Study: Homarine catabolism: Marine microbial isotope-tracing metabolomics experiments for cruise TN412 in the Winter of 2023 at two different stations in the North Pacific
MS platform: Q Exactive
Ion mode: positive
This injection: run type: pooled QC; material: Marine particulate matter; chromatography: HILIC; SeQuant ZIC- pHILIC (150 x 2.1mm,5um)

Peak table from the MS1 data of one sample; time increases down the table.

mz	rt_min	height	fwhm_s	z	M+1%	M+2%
166.975	13.86	3.3e4	67	-	-	-
383.400	13.86	3.1e4	22	-	-	-
527.159	13.87	4.3e4	27	-	-	-
334.944	13.87	3.7e4	70	-	-	-
112.051	13.87	2.8e4	46	-	-	-
256.059	13.89	3.2e4	56	-	-	-
186.944	13.91	7.7e4	125	-	-	-
242.985	13.91	5.6e4	9	-	-	-
144.138	13.91	2.4e4	13	-	-	-
221.003	13.92	6.7e4	9	-	-	-
164.930	13.92	2.3e4	60	-	-	-
374.904	13.95	2.7e4	32	-	-	-
126.092	13.95	2.4e4	87	-	-	-
75.056	13.97	1.6e5	172	-	-	-
96.056	13.97	2.4e4	27	-	-	-
244.080	13.98	3.3e4	11	-	-	-
356.007	13.98	2.6e4	26	-	-	-
164.067	14.00	5.8e4	128	-	-	-
214.984	14.00	3.6e4	66	-	-	-
343.296	14.00	3.1e4	7	-	-	-
77.039	14.03	4.8e4	29	-	-	-
104.107	14.05	2.3e4	28	-	-	-
178.993	14.09	1.3e5	10	-	-	-
200.975	14.09	7.1e4	10	-	-	-
122.007	14.09	5.3e4	115	-	-	-
240.967	14.09	3.2e4	11	-	-	-
93.022	14.14	7.6e4	209	-	-	-
100.076	14.17	1.3e5	34	-	-	-
119.040	14.17	3.3e4	83	-	-	-
162.929	14.19	1.9e5	126	-	-	-
252.025	14.19	2.3e4	64	-	-	-
313.030	14.22	5.1e4	19	-	-	-
219.006	14.24	4.4e4	22	-	-	-
250.892	14.24	2.6e4	52	-	-	-
335.012	14.25	3.2e4	23	-	-	-
273.037	14.25	3.1e4	12	-	-	-
85.077	14.25	2.4e4	26	-	-	-
87.056	14.27	2.4e4	28	-	-	-
203.956	14.30	5.5e4	113	-	-	-
139.123	14.30	4.1e4	138	-	-	-
